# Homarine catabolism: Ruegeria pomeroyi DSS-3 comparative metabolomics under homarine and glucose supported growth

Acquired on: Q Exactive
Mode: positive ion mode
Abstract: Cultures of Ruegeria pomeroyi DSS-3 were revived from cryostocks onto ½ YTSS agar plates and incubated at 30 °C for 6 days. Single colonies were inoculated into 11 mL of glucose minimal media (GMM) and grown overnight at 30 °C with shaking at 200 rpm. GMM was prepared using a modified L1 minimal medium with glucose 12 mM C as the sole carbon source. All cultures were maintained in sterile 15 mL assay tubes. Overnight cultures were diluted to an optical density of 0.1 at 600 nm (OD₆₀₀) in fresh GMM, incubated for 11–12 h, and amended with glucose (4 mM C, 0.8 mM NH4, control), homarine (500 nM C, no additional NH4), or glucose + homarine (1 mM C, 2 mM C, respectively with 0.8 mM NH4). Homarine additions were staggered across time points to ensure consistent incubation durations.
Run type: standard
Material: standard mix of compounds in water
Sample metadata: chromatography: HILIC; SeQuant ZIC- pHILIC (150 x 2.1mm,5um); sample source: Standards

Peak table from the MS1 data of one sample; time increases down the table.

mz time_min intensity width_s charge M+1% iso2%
100.0874 14.14 3.2e4 4 - - -
129.1023 14.14 3.2e4 8 - - -
89.0351 14.14 2.8e4 21 - - -
99.0921 14.14 2.4e4 6 - - -
141.0659 14.14 2.0e4 5 - - -
136.0869 14.14 1.8e4 13 - - -
153.0771 14.14 1.6e4 13 - - -
152.0818 14.14 1.6e4 34 - - -
127.0503 14.14 1.5e4 16 - - -
183.9651 14.16 5.8e4 42 - - -
585.8745 14.16 2.2e4 30 - - -
482.9650 14.16 2.1e4 28 - - -
150.1026 14.16 1.6e4 24 - - -
391.9582 14.17 6.1e4 33 1 18 -
276.9645 14.17 5.6e4 40 - - -
221.0076 14.17 3.9e4 41 - - -
367.9708 14.17 3.3e4 21 - - -
299.0540 14.17 2.4e4 20 - - -
487.9202 14.17 1.6e4 18 - - -
412.8904 14.17 1.5e4 23 - - -
470.8812 14.19 4.9e4 22 1 24 -
350.9318 14.19 1.9e4 32 - - -
114.0553 14.19 1.6e4 135 - - -
137.9832 14.21 1.0e5 10 - - -
143.0484 14.21 4.6e4 16 - - -
366.9092 14.21 2.1e4 17 - - -
486.8576 14.21 1.6e4 13 - - -
136.0618 14.22 1.1e5 105 - - -
475.8366 14.22 2.8e4 22 - - -
396.9138 14.24 4.8e4 22 1 21 31
543.9025 14.24 1.6e4 14 - - -
175.1481 14.26 1.5e4 24 - - -
257.9324 14.27 4.9e4 39 - - -
220.9158 14.27 3.2e4 37 - - -
338.9237 14.29 2.0e4 39 - - -
281.9199 14.29 1.9e4 45 - - -
297.8971 14.29 1.5e4 25 - - -
262.8878 14.31 8.1e4 28 - - -
322.9464 14.31 5.9e4 30 - - -
401.8691 14.31 3.3e4 19 - - -
278.8617 14.32 2.9e4 26 - - -
158.9125 14.32 2.7e4 52 - - -
105.0702 14.32 2.7e4 26 - - -
344.9282 14.32 1.7e4 26 - - -
423.8508 14.32 1.5e4 6 - - -
142.9385 14.34 1.6e5 65 - - -
240.9571 14.34 2.9e4 67 - - -
303.9016 14.34 2.6e4 18 - - -
266.0055 14.35 1.8e4 30 - - -
162.0761 14.35 1.5e4 11 - - -
208.1696 14.35 1.5e4 44 - - -
224.9790 14.37 1.3e5 64 1 12 16
140.0368 14.39 1.8e4 9 - - -
382.8369 14.39 1.5e4 20 - - -
284.8696 14.40 1.5e4 23 - - -
298.9468 14.42 1.7e4 81 - - -
242.9896 14.42 1.7e4 50 - - -
164.9205 14.47 8.9e4 60 - - -
212.9439 14.47 1.6e4 13 - - -
223.9450 14.50 6.0e4 74 - - -
234.0769 14.50 4.3e4 107 - - -
261.1209 14.54 2.8e4 89 - - -
140.0373 14.54 2.1e4 28 - - -
239.9227 14.54 1.9e4 28 - - -
141.0004 14.55 6.8e4 27 - - -
180.8944 14.55 2.6e4 48 - - -
222.9110 14.55 2.5e4 45 - - -
379.8994 14.57 1.9e4 67 - - -
357.9176 14.59 1.9e4 55 - - -
282.9695 14.60 2.7e4 80 - - -
114.5586 14.64 2.9e4 39 - - -
108.0574 14.67 1.5e4 58 - - -
155.1178 14.67 1.5e4 139 - - -
84.9118 14.75 1.7e4 31 - - -
250.1778 14.88 2.0e4 96 - - -
316.1882 14.89 3.2e4 116 - - -
640.0454 14.92 5.8e4 17 1 18 -
75.0560 14.95 1.2e5 38 - - -
105.0451 14.95 2.3e4 51 - - -
444.0314 14.96 1.7e4 19 - - -
105.0702 15.03 2.1e4 76 - - -
75.0560 15.09 1.1e5 8 - - -
141.0004 15.09 6.7e4 11 - - -
258.9163 15.09 2.0e4 157 - - -
115.0869 15.14 1.5e4 125 - - -
179.0540 15.14 1.5e4 46 - - -
75.0560 15.20 1.1e5 15 - - -
141.0003 15.21 6.9e4 5 - - -
298.9087 15.23 2.1e4 113 - - -
278.9948 15.29 4.8e4 208 1 17 -
60.0674 15.29 2.4e4 42 - - -
299.9425 15.33 3.9e4 164 - - -
300.9766 15.34 5.1e4 197 - - -
95.0496 15.34 3.3e4 11 - - -
272.0989 15.38 3.0e4 26 - - -
95.0496 15.41 3.6e4 5 - - -
229.0723 15.44 1.5e4 142 - - -
140.0373 15.48 1.7e4 45 - - -
78.9563 15.49 2.8e4 230 - - -
112.0621 15.51 5.7e4 16 - - -
153.0328 15.51 1.5e4 13 - - -
60.0582 15.57 1.5e5 56 - - -
64.0165 15.59 1.7e5 195 - - -
105.0427 15.59 6.3e4 10 - - -
236.0718 15.59 3.4e4 165 - - -
188.1281 15.59 1.5e4 155 - - -
95.0496 15.66 3.6e4 16 - - -
85.0766 15.67 5.3e4 4 - - -
103.0870 15.67 4.9e4 5 - - -
545.9669 15.67 2.3e4 17 - - -
119.0833 15.67 2.2e4 22 - - -
88.0762 15.71 1.3e5 53 - - -
562.9935 15.72 2.7e4 16 - - -
250.0508 15.72 1.9e4 125 - - -
563.9768 15.74 2.9e4 22 - - -
94.5458 15.74 2.7e4 9 - - -
95.0496 15.79 3.7e4 12 - - -
523.9980 15.79 3.0e4 20 - - -
586.9938 15.80 3.5e4 19 - - -
115.1232 15.82 2.4e4 106 - - -
278.9030 15.83 2.1e4 133 - - -
240.1423 15.85 1.7e4 68 - - -
218.9364 15.93 1.6e4 78 - - -
168.9460 15.93 1.6e4 41 - - -
105.0702 16.03 1.5e4 17 - - -
95.0496 16.05 4.4e4 31 - - -
186.1853 16.05 1.6e4 147 - - -
100.0761 16.06 1.2e5 102 - - -
72.0815 16.06 8.7e4 23 - - -
112.0621 16.06 6.3e4 17 - - -
252.0454 16.06 3.0e4 144 - - -
96.0561 16.06 2.9e4 19 - - -
120.0558 16.06 2.3e4 11 - - -
281.9353 16.08 1.5e4 63 - - -
336.3259 16.09 2.3e4 30 - - -
216.0949 16.09 1.8e4 23 - - -
107.0607 16.09 1.8e4 22 - - -
141.0004 16.14 9.0e4 89 - - -
198.9496 16.14 2.3e4 132 - - -
290.1094 16.16 4.2e4 16 - - -
140.0373 16.16 1.7e4 21 - - -
259.9504 16.18 2.0e4 105 - - -
277.0977 16.18 2.0e4 133 - - -
75.0560 16.19 1.2e5 76 - - -
82.0143 16.19 8.1e4 149 - - -
317.9409 16.21 1.4e4 53 - - -
212.0740 16.23 4.2e4 36 - - -
201.0390 16.23 1.6e4 61 - - -
237.0008 16.31 3.0e4 35 - - -
153.0328 16.32 1.5e4 47 - - -
156.0768 16.36 4.9e4 262 - - -
158.0672 16.41 2.0e4 11 - - -
60.0582 16.47 1.5e5 41 1 9 -
82.5377 16.47 1.6e4 47 - - -
144.9274 16.50 5.6e4 206 - - -
60.0581 16.57 1.4e5 4 - - -
95.0496 16.60 4.4e4 32 - - -
60.0581 16.63 1.3e5 4 - - -
94.5458 16.65 2.9e4 74 - - -
153.0328 16.68 1.6e4 20 - - -
150.0913 16.68 1.5e4 87 - - -
60.0582 16.72 1.5e5 7 - - -
75.0559 16.75 1.3e5 8 - - -
60.0582 16.89 1.6e5 12 - - -
186.9440 16.91 8.4e4 274 1 16 -
188.9415 16.97 1.8e4 133 - - -
195.1223 16.97 1.5e4 21 - - -
141.0004 17.00 8.6e4 27 - - -
153.9577 17.08 1.6e4 10 - - -
105.0702 17.15 1.6e4 69 - - -
84.0450 17.15 1.5e4 36 - - -
120.9724 17.26 9.6e4 609 - - -
141.0003 17.26 7.5e4 6 - - -
95.0496 17.26 4.5e4 27 - - -
75.0560 17.27 1.3e5 37 - - -
131.1180 17.27 2.0e4 136 - - -
138.0274 17.29 1.6e4 54 - - -
94.5459 17.32 3.1e4 30 - - -
136.9498 17.37 1.6e4 56 - - -
219.0473 17.39 1.6e4 6 - - -
221.9868 17.39 1.5e4 8 - - -
226.9364 17.42 1.7e4 108 - - -
139.0754 17.43 1.6e4 53 - - -
62.9825 17.45 6.3e4 285 - - -
142.0862 17.45 1.5e4 11 - - -
114.0553 17.46 1.6e4 80 - - -
109.0764 17.46 1.5e4 28 - - -
207.0726 17.48 2.0e4 49 - - -
140.0373 17.48 1.7e4 17 - - -
191.1664 17.49 3.4e4 5 - - -
128.0707 17.49 1.9e4 17 - - -
141.0004 17.51 9.3e4 18 - - -
202.9175 17.51 2.2e4 60 - - -
108.0577 17.51 1.8e4 49 - - -
105.0702 17.51 1.7e4 32 - - -
258.1270 17.51 1.7e4 32 - - -
304.2479 17.51 1.6e4 21 - - -
161.9988 17.53 3.0e4 202 - - -
136.9463 17.53 1.7e4 84 - - -
303.9583 17.53 1.6e4 46 - - -
